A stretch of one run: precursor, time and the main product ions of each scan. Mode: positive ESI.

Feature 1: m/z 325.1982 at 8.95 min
325.1979;999|306.3324;45|285.2516;69|270.1497;69|256.2633;33|215.8316;25|195.1183;32|116.0787;126|95.0763;75|74.9904;25

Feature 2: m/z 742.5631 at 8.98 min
739.5750;95|726.6085;111|725.5744;328|725.5206;96|724.5723;564|563.5204;137|562.5129;598|544.4996;157|300.2906;157|280.2581;158|263.2542;235|262.2528;999|250.2472;210|233.2257;151

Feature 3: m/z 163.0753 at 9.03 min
163.0718;999|106.0393;402|105.0331;847|97.1037;85

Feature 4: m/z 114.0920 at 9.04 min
114.0930;999|101.6540;54

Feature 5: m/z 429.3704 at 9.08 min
412.3551;148|289.2623;197|261.1059;163|233.1884;166|215.1350;148|191.1062;191|189.1283;188|177.0858;250|166.0899;299|165.0869;999|164.1160;151|160.0716;154|149.0445;265|109.0996;166

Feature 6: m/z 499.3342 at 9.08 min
499.3370;999|486.0790;54|479.3807;77|462.3140;67|443.4777;67|287.2153;66|261.1081;81|251.1105;59|229.0570;87|216.1100;100|212.1576;51|171.1433;105|101.0643;95|97.1051;84

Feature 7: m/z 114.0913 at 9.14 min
114.0920;999|101.6100;29

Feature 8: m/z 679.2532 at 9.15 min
677.6099;69|677.5245;66|676.6440;48|676.6007;42|676.5095;109|676.4671;38|645.5349;39|366.1370;171|365.1351;999|339.1129;43|338.1100;110|337.1030;413|337.0218;38|283.2675;129

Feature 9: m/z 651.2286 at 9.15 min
649.5056;101|648.4623;49|631.4701;40|363.2419;51|339.2972;38|339.0951;65|338.1077;236|337.2222;34|337.1040;999|336.9840;44|254.2028;42|229.1109;36|174.1541;39|133.1039;38

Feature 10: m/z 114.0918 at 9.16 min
114.0918;999|100.4824;49

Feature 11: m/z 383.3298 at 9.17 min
381.3327;999|363.2478;666|255.2111;781|240.2262;679|219.1429;640|215.1776;666|191.1815;653|177.1632;602|171.1012;819|168.1829;768|145.0867;922|127.1496;653|117.0690;909|109.0986;589

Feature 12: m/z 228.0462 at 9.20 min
228.0459;999|226.1231;83|225.0881;65|209.1495;229|208.0238;116|105.0338;102

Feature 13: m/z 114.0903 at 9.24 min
114.0912;999|113.8945;17|113.0953;76|113.0675;191

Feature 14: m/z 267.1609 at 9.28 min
250.1224;648|249.1440;999|209.1158;944|167.0997;906|152.1339;351|121.0995;999|87.0830;240

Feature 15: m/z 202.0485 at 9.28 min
202.0504;999|165.1207;100

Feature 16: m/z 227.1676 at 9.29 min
227.1659;999|209.1553;961|200.9737;481|191.1401;509|139.1199;500

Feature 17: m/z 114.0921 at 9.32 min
114.2524;35|114.0929;999|114.0717;204|114.0327;117

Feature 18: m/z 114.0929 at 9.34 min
114.0901;999|84.6309;44

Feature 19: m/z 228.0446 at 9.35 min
228.0464;999|209.1382;128|167.1361;123|167.1098;135|147.1089;107|131.9700;46|118.0812;49

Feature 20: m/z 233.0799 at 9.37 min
233.1602;222|233.0776;999|232.7669;42|232.2375;72

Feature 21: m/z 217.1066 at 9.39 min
200.0940;866|199.0726;999

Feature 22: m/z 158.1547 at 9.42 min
158.1547;999|139.0793;133

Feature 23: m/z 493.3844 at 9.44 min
493.3789;999|482.0014;42|439.2903;45|383.2701;30|382.2527;45|381.8059;39|381.7803;68|381.2539;83|352.2852;51|292.0594;69|272.7953;31|269.1326;44|152.0892;48|83.0886;70

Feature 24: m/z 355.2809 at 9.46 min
355.2820;999|353.3542;60|339.2747;77|222.0618;104|213.1443;61|109.0419;31

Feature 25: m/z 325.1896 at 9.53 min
323.1880;999|309.2034;637|307.2599;608|307.2223;970|307.1954;622|306.2484;188|289.1753;753|265.2402;261|261.8788;796|203.1081;868|163.0727;767|98.9811;709

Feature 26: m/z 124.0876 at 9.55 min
124.1139;16|124.0877;999|124.0650;134|124.0257;14|123.9414;29

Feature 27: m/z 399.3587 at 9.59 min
399.3624;999|397.3433;118|397.2874;133|381.3475;116|301.2600;150|247.1644;181|228.1733;99|215.1868;183|206.1797;138|205.1668;133|163.0729;243|137.0929;183|109.0661;381|97.0645;144

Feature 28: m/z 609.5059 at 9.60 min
593.5098;255|592.5137;999|591.5015;929|354.2752;442|354.2417;290|353.2759;999|349.2462;245|314.2705;251|313.2615;461|279.2337;407|268.1577;280|233.1744;334|175.1354;347|165.0900;318

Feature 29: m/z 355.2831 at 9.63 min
355.2813;999|353.2640;67|353.2244;46|335.2740;88|172.1357;106|163.0730;98|157.1038;127|113.0944;38

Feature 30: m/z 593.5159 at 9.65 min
593.5128;999|591.4977;355|591.4524;96|591.3748;103|499.2863;84|371.0985;84|337.0898;91|290.2397;86|283.1760;101|280.2515;96|271.2048;79|251.1045;112|227.2101;96|207.1353;79

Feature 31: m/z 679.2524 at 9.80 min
677.5146;64|675.4987;45|597.9756;41|411.3580;56|394.2677;40|367.1523;47|366.1385;316|366.0990;102|366.0321;49|365.1324;999|338.1022;121|337.1046;715|283.2667;141|163.1475;46

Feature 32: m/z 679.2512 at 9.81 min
677.5146;46|676.5620;38|367.1364;48|366.1418;298|366.0975;32|365.1375;999|364.9957;48|359.2214;24|338.1057;68|337.0997;318|283.2537;52|262.1258;34|248.1260;23|231.0358;23

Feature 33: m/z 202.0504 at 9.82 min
202.0496;999|179.9618;93|161.9568;122|87.0304;116

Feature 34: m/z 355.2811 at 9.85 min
353.1991;999|333.0978;771|293.3223;357|222.0614;628

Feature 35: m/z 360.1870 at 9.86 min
282.7477;42|279.2289;65|256.2108;107|208.9189;70|195.1883;42|193.0745;84|183.0883;112|164.0752;226|163.0776;999|105.0316;123

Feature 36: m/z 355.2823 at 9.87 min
353.2666;506|353.1046;999|336.1956;670|263.0914;534|233.0827;534|222.0583;999|167.1120;780

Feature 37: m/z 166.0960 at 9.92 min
126.0708;723|125.0759;683|124.0883;999

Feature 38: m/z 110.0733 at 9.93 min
110.0723;999|101.9025;132|93.0479;71

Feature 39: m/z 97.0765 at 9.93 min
97.0763;999|97.0562;272

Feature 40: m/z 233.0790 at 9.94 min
233.0774;999|219.1405;76|190.9532;35|150.0859;72|148.0892;102|120.0823;39|109.0743;134

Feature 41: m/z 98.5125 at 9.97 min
96.9935;506|96.0116;563|90.9492;345|87.0051;999

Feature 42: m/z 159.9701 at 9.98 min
159.9719;999|150.9562;328|148.9625;455|147.9604;185|139.0192;150|137.9869;274|135.9723;343|131.9729;212|117.9540;174|116.9655;177|97.9728;393

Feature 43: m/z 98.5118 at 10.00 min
98.5124;999|90.9465;31|88.4051;17|87.0028;222

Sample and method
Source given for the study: environmental samples
Acquired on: maXis
Treatment: cadaver decomposition
Setting: temperate forest facility
Method: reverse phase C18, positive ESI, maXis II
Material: soil swab near human cadaver
Study: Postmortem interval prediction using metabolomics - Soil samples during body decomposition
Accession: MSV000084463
